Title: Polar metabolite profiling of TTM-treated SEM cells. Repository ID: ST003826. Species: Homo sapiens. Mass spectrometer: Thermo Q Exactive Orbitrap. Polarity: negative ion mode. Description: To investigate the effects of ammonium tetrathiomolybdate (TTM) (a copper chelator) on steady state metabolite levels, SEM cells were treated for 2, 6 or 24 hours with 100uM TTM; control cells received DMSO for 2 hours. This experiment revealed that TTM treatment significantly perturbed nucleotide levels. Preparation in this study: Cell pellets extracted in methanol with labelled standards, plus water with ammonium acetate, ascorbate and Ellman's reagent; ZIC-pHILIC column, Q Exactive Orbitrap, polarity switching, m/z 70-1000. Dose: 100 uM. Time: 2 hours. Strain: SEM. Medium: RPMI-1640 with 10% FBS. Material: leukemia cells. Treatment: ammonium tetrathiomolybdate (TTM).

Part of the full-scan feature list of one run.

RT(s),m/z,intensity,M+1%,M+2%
697,259.984,2.3e5,-,-
697,326.051,2.1e5,-,-
698,276.004,2.3e6,12,28
698,216.979,1.7e6,-,-
698,154.947,1.1e6,-,-
698,340.982,8.2e5,-,-
698,114.984,5.8e5,-,-
698,388.948,3.7e5,-,-
698,191.037,3.1e5,-,-
698,380.052,2.9e5,-,-
698,251.954,2.6e5,-,-
698,413.002,2.4e5,-,-
698,207.051,2.4e5,-,-
698,172.990,2.4e5,-,-
698,148.033,2.3e5,-,-
699,299.916,3.0e6,27,-
699,232.014,1.3e6,-,-
699,353.053,9.3e5,-,-
699,110.970,9.3e5,-,-
699,202.941,7.6e5,-,-
699,186.969,4.6e5,-,-
699,260.009,4.1e5,-,-
699,494.078,3.8e5,-,-
699,411.039,3.7e5,-,-
699,366.036,3.4e5,-,-
699,321.026,2.7e5,-,-
699,338.072,2.6e5,-,-
699,105.936,2.4e5,-,-
699,424.053,2.2e5,-,-
699,289.000,2.1e5,-,-
700,245.010,1.1e6,-,-
700,200.965,1.1e6,-,-
700,290.947,9.6e5,-,-
700,131.998,8.9e5,-,-
700,144.945,4.6e5,-,-
700,88.997,2.0e5,-,-
701,226.932,1.6e6,-,-
701,88.993,5.1e5,-,-
701,104.035,2.2e5,-,-
703,221.939,2.9e6,-,-
703,222.936,2.8e6,-,-
703,300.913,2.0e6,-,-
703,222.943,1.6e6,-,-
703,261.005,1.5e6,-,-
703,483.964,1.2e6,-,-
703,376.894,1.0e6,-,-
703,149.954,8.5e5,-,-
703,89.011,5.5e5,-,-
703,241.994,4.9e5,-,-
703,310.971,4.8e5,-,-
703,205.016,4.2e5,-,-
703,166.975,2.6e5,-,-
704,186.965,3.8e5,-,-
704,88.995,2.5e5,-,-
705,402.995,8.5e5,-,-
705,236.041,8.1e5,-,-
705,594.925,3.3e5,-,-
705,303.072,2.7e5,-,-
705,165.031,2.5e5,-,-
706,321.008,8.6e5,-,-
706,484.964,4.6e5,-,-
706,504.943,3.3e5,-,-
706,251.961,2.8e5,-,-
707,288.036,6.6e5,-,-
707,134.047,4.2e5,-,-
707,339.035,2.1e5,-,-
707,404.083,2.1e5,-,-
708,323.042,5.8e5,-,-
708,282.957,3.3e5,-,-
708,240.999,2.5e5,-,-
708,261.072,2.2e5,-,-
710,210.972,3.1e6,-,-
710,282.993,8.8e5,-,-
710,220.018,8.5e5,-,-
710,209.976,8.0e5,-,-
710,363.093,6.3e5,-,-
710,392.083,3.6e5,-,-
710,235.009,3.5e5,-,-
710,140.983,3.0e5,-,-
710,362.072,2.4e5,-,-
710,116.007,2.4e5,-,-
710,219.051,2.2e5,-,-
710,138.987,2.1e5,-,-
711,278.051,1.0e6,-,-
711,425.093,6.5e5,-,-
711,170.993,3.9e5,-,-
711,264.035,3.4e5,-,-
711,312.942,2.5e5,-,-
711,307.066,2.3e5,-,-
712,138.970,1.4e6,-,-
712,442.016,6.6e5,-,-
712,447.077,3.8e5,-,-
712,163.113,2.6e5,-,-
712,269.041,2.0e5,-,-
713,246.061,3.2e5,-,-
714,186.004,5.1e5,-,-
714,243.050,3.9e5,-,-
714,504.928,3.2e5,-,-
714,142.014,2.1e5,-,-
716,380.083,1.5e6,17,-
716,214.035,8.9e5,-,-
716,312.007,6.2e5,-,-
716,336.093,4.5e5,-,-
716,292.067,4.3e5,-,-
716,216.909,2.3e5,-,-
717,318.046,1.6e6,12,-
717,311.004,6.8e5,-,-
717,274.056,5.4e5,-,-
717,287.004,4.9e5,-,-
717,118.942,3.2e5,-,-
717,322.077,3.1e5,-,-
717,321.026,2.9e5,-,-
717,208.937,2.9e5,-,-
717,370.078,2.7e5,-,-
718,96.960,2.3e6,-,-
718,288.949,2.1e6,-,-
718,198.004,1.3e6,-,-
718,174.040,9.0e5,-,-
718,234.025,6.1e5,-,-
718,327.056,2.8e5,-,-
718,118.004,2.3e5,-,-
719,272.041,3.2e6,11,-
719,270.938,5.1e5,-,-
719,246.025,2.3e5,-,-
720,271.009,2.9e6,11,-
720,160.061,5.1e5,-,-
720,259.009,2.4e5,-,-
720,297.046,2.4e5,-,-
720,328.979,2.3e5,-,-
723,189.040,3.7e5,-,-
723,109.040,3.0e5,-,-
723,228.014,2.4e5,-,-
723,402.011,2.1e5,-,-
723,356.062,2.0e5,-,-
724,481.977,3.2e6,10,-
724,131.035,1.2e6,-,-
724,329.062,3.1e5,-,-
724,142.051,3.0e5,-,-
724,289.949,2.6e5,-,-
724,248.027,2.5e5,-,-
724,275.022,2.2e5,-,-
725,98.967,2.0e5,-,-
725,219.051,2.0e5,-,-
726,244.046,3.4e6,11,-
726,173.009,1.9e6,10,-
726,366.067,8.7e5,-,-
726,366.927,4.4e5,-,-
726,191.027,2.2e5,-,-
727,88.991,6.3e5,-,-
727,359.062,5.1e5,-,-
727,206.038,3.6e5,-,-
728,334.041,2.2e5,-,-
730,111.008,2.0e6,-,-
730,338.988,1.6e6,-,-
730,287.953,5.1e5,-,-
730,344.062,2.4e5,-,-
731,235.045,2.3e6,-,-
731,246.990,2.1e6,-,-
731,110.024,5.2e5,-,-
731,507.079,5.0e5,-,-
731,191.028,3.2e5,-,-
731,604.070,2.8e5,-,-
731,100.040,2.5e5,-,-
731,176.028,2.4e5,-,-
731,109.029,2.3e5,-,-
732,193.023,6.4e5,-,-
732,310.988,4.3e5,-,-
733,184.025,8.8e5,-,-
734,263.040,1.3e6,12,-
734,453.088,1.2e6,18,-
734,277.019,8.5e5,-,-
734,296.025,5.2e5,-,-
734,294.993,4.9e5,-,-
734,372.970,2.5e5,-,-
734,236.049,2.5e5,-,-
734,388.965,2.2e5,-,-
735,364.990,3.0e6,16,-
735,232.014,2.4e6,-,-
735,262.024,1.7e6,-,-
735,335.006,1.7e6,-,-
735,202.941,1.4e6,-,-
735,353.053,1.2e6,-,-
735,157.014,1.1e6,-,-
735,152.989,9.3e5,-,-
735,259.984,8.4e5,-,-
735,381.047,8.3e5,-,-
735,323.042,7.7e5,-,-
735,350.975,7.6e5,-,-
735,138.986,7.6e5,-,-
735,337.022,7.4e5,-,-
735,397.963,7.3e5,-,-
735,247.045,6.8e5,-,-
735,308.981,6.2e5,-,-
735,394.991,4.1e5,-,-
735,394.938,3.8e5,-,-
735,197.977,3.5e5,-,-
735,439.073,2.6e5,-,-
735,260.992,2.5e5,-,-
735,356.062,2.0e5,-,-
737,246.990,3.0e6,-,-
737,277.056,3.5e5,-,-
737,389.985,2.4e5,-,-
737,114.056,2.0e5,-,-
738,353.072,1.4e6,-,-
738,465.088,3.3e5,-,-
738,360.971,3.0e5,-,-
738,397.062,2.0e5,-,-
739,390.981,9.6e5,-,-
739,302.051,8.8e5,-,-
740,357.046,7.4e5,-,-
740,304.078,2.4e5,-,-
741,245.030,3.0e6,11,-
741,278.015,1.8e6,-,-
741,154.014,1.8e6,-,-
741,215.019,1.8e6,-,-
741,375.057,1.3e6,-,-
741,155.035,6.4e5,-,-
741,289.056,5.7e5,-,-
741,125.006,2.9e5,-,-
741,378.067,2.7e5,-,-
741,200.985,2.7e5,-,-
741,135.986,2.5e5,-,-
741,262.953,2.2e5,-,-
741,157.050,2.2e5,-,-
741,122.991,2.1e5,-,-
741,256.046,2.1e5,-,-
743,285.025,8.0e5,-,-
743,271.045,4.5e5,-,-
743,110.991,4.3e5,-,-
743,417.067,4.1e5,-,-
743,396.970,3.8e5,-,-
743,264.035,2.9e5,-,-
743,230.030,2.9e5,-,-
743,153.990,2.9e5,-,-
743,286.056,2.8e5,-,-
743,268.046,2.2e5,-,-
743,252.014,2.0e5,-,-
743,426.954,2.0e5,-,-
744,410.093,1.1e6,-,-
744,206.030,4.4e5,-,-
744,139.993,2.5e5,-,-
745,199.982,3.3e6,-,-
745,246.990,3.2e6,-,-
745,237.025,2.8e6,-,-
745,330.046,2.1e6,12,-
745,263.021,2.0e6,-,-
745,297.025,7.6e5,-,-
745,259.045,6.4e5,-,-
745,199.990,4.7e5,-,-
745,108.992,4.1e5,-,-
745,386.072,3.4e5,-,-
745,477.087,3.0e5,-,-
745,374.072,2.8e5,-,-
745,154.996,2.6e5,-,-
746,325.041,5.2e5,-,-
746,108.004,4.1e5,-,-
746,185.045,3.1e5,-,-
746,420.078,3.0e5,-,-
746,493.082,2.1e5,-,-
747,459.905,3.8e5,-,-
747,197.994,2.9e5,-,-
747,319.049,2.1e5,-,-
748,193.035,4.7e5,-,-
748,183.029,3.1e5,-,-
750,133.014,3.5e6,5,-
750,421.062,1.1e6,-,-
750,177.004,9.0e5,-,-
750,273.061,6.2e5,-,-
750,182.993,5.4e5,-,-
750,197.979,4.9e5,-,-
750,204.015,4.5e5,-,-
750,319.067,3.0e5,-,-
750,432.078,2.0e5,-,-
751,301.020,2.9e6,13,-
751,458.902,2.5e6,-,-
751,313.004,2.3e6,9,-
751,127.003,1.4e6,-,-
751,460.899,1.2e6,-,-
751,286.919,1.1e6,-,-
751,229.035,9.3e5,-,-
751,405.067,7.6e5,-,-
751,107.999,5.4e5,-,-
751,197.977,5.0e5,-,-
751,136.994,4.9e5,-,-
751,288.917,4.4e5,-,-
751,139.003,3.8e5,-,-
751,314.051,3.3e5,-,-
751,371.062,3.0e5,-,-
751,461.057,3.0e5,-,-
751,151.993,2.8e5,-,-
751,383.083,2.6e5,-,-
751,153.991,2.3e5,-,-
751,125.994,2.0e5,-,-
752,275.040,3.1e6,-,-
752,372.057,1.4e6,18,-
752,257.030,1.2e6,11,-
752,164.983,3.6e5,-,-
752,390.067,3.0e5,-,-
752,414.067,2.6e5,-,-
752,356.008,2.5e5,-,-
752,220.046,2.0e5,-,-
753,269.030,4.2e5,-,-
754,229.958,4.3e5,-,-
754,402.067,2.4e5,-,-
755,161.009,2.6e6,6,-
755,263.021,2.0e6,-,-
755,217.035,1.2e6,-,-
755,257.981,7.0e5,-,-
755,378.048,6.0e5,-,-
755,73.029,3.4e5,-,-
755,316.039,2.4e5,-,-
755,397.041,2.4e5,-,-
755,269.013,2.4e5,-,-
757,124.004,2.0e5,-,-
758,201.004,3.6e6,10,-
758,260.041,6.8e5,-,-
758,198.040,6.3e5,-,-
758,204.023,4.8e5,-,-
758,197.045,2.4e5,-,-
758,307.048,2.1e5,-,-
759,276.044,3.3e5,-,-
760,321.046,1.8e6,11,-
760,300.036,9.3e5,-,-
760,283.045,2.9e5,-,-
760,394.061,2.3e5,-,-
760,140.035,2.0e5,-,-
761,521.982,3.7e6,12,-
761,219.014,3.5e6,10,-
761,240.014,2.1e6,9,-
761,233.030,1.3e6,-,-
761,304.031,1.3e6,-,-
761,299.040,1.0e6,-,-
761,171.030,6.5e5,-,-
761,387.057,4.7e5,-,-
761,369.067,4.6e5,-,-
761,228.999,4.2e5,-,-
761,185.009,4.1e5,-,-
761,267.014,3.9e5,-,-
761,139.040,3.9e5,-,-
761,142.998,3.8e5,-,-
761,331.066,3.5e5,-,-
761,543.949,3.4e5,-,-
761,285.061,2.8e5,-,-
761,118.004,2.3e5,-,-
761,166.998,2.3e5,-,-
761,329.014,2.3e5,-,-
763,376.051,2.8e5,-,-
763,341.051,2.7e5,-,-
763,442.017,2.2e5,-,-
764,149.009,2.9e5,-,-
764,384.057,2.7e5,-,-
765,352.052,1.4e6,-,-
765,252.998,4.8e5,-,-
765,311.040,4.2e5,-,-
765,143.035,2.8e5,-,-
766,338.044,2.7e6,-,-
768,295.030,7.2e5,-,-
768,339.056,6.1e5,-,-
768,416.083,4.0e5,-,-
770,145.014,3.5e6,5,-
770,87.009,1.8e6,-,-
770,112.988,1.8e6,-,-
770,320.062,1.5e6,12,-
770,371.025,1.5e6,16,-
770,276.072,1.4e6,-,-
770,170.993,1.1e6,-,-
770,265.019,1.0e6,-,-
770,101.024,8.6e5,-,-
770,339.046,7.5e5,-,-
770,340.031,5.1e5,-,-
770,228.015,4.6e5,-,-
770,310.049,4.2e5,-,-
770,392.055,3.4e5,-,-
770,130.998,2.3e5,-,-
770,281.996,2.1e5,-,-
771,379.051,9.4e5,-,-
772,506.082,2.2e5,-,-
772,430.062,2.1e5,-,-
773,263.021,3.5e6,-,-
773,207.014,1.7e6,-,-
773,257.981,1.3e6,-,-
773,279.052,1.1e6,-,-
773,351.037,1.1e6,-,-
773,293.031,6.7e5,-,-
773,381.047,3.5e5,-,-
773,477.068,3.1e5,-,-
773,259.984,3.1e5,-,-
774,579.027,2.5e5,-,-
777,353.036,1.1e6,-,-
777,507.079,6.6e5,-,-
777,307.048,3.7e5,-,-
777,177.040,3.3e5,-,-
777,429.067,2.5e5,-,-
778,391.051,2.2e6,-,-
778,291.035,1.9e6,11,-
778,341.015,1.0e6,21,-
778,255.014,7.8e5,-,-
778,237.003,3.0e5,-,-
778,253.010,2.2e5,-,-
779,254.030,9.5e5,-,-
